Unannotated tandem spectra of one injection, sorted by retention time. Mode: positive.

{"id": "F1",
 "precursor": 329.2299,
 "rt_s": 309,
 "peakList": [[329.229,999],[238.100,202],[266.102,178],[194.025,176],[267.134,173],[197.049,152],[98.984,143],[205.166,142],[210.096,138],[237.119,135]]}

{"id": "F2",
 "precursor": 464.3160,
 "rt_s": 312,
 "peakList": [[464.317,999],[193.158,42],[325.261,41],[348.295,35],[177.132,35],[291.331,32],[177.057,30],[189.043,30],[121.106,30],[161.132,30]]}

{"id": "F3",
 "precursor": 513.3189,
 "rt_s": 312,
 "peakList": [[511.337,999],[513.315,919],[319.189,266],[317.150,251],[149.090,217],[109.103,213],[222.131,209],[211.207,207],[468.338,207],[440.048,202]]}

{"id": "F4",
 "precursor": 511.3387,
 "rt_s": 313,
 "peakList": [[220.073,999],[508.379,882],[467.372,780],[328.248,753],[133.064,671],[254.203,664],[155.072,650],[183.082,650],[211.129,650],[197.051,643]]}

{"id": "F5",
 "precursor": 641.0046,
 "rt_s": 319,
 "peakList": [[602.019,999],[246.131,211],[222.162,192],[287.153,186],[213.049,184],[305.104,184],[603.030,179],[638.344,179],[546.253,167],[339.182,163]]}

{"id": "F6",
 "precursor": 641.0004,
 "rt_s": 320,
 "peakList": [[602.028,999],[603.015,435],[622.026,358],[238.179,329],[336.185,323],[639.360,280],[146.994,278],[237.162,275],[341.175,266],[383.111,263]]}

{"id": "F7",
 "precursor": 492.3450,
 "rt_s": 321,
 "peakList": [[492.350,999],[127.041,173],[238.190,137],[101.062,104],[171.085,103],[225.164,100],[153.046,98],[159.080,96],[109.109,94],[232.095,94]]}

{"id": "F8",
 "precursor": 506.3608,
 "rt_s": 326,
 "peakList": [[506.365,999],[503.344,109],[489.317,94],[175.148,91],[249.188,81],[293.006,72],[157.065,71],[139.074,65],[310.247,64],[133.099,64]]}

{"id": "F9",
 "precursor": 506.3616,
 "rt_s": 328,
 "peakList": [[506.363,999],[133.103,142],[205.158,92],[207.136,90],[407.822,89],[455.721,87],[209.046,85],[211.149,82],[314.962,79],[165.938,78]]}

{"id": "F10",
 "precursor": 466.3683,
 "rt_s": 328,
 "peakList": [[466.367,999],[434.332,224],[153.093,108],[137.059,103],[167.109,100],[225.130,92],[127.086,83],[277.275,83],[460.141,81],[283.243,80]]}

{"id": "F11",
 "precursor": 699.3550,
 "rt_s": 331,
 "peakList": [[699.359,999],[139.062,222],[622.020,211],[491.186,202],[251.039,198],[335.257,197],[695.980,186],[381.223,182],[277.140,169],[189.128,164]]}

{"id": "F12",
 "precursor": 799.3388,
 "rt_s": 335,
 "peakList": [[799.334,999],[619.262,416],[337.100,309],[297.186,287],[679.289,243],[505.307,214],[298.182,207],[713.939,198],[514.354,173],[700.234,171]]}

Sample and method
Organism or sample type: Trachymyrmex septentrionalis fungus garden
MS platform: maXis
Latitude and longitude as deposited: 34.58 N, 78.45 W
Material: fungus garden
Method: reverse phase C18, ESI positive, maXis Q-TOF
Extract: dichloromethane-methanol 2:1
Title: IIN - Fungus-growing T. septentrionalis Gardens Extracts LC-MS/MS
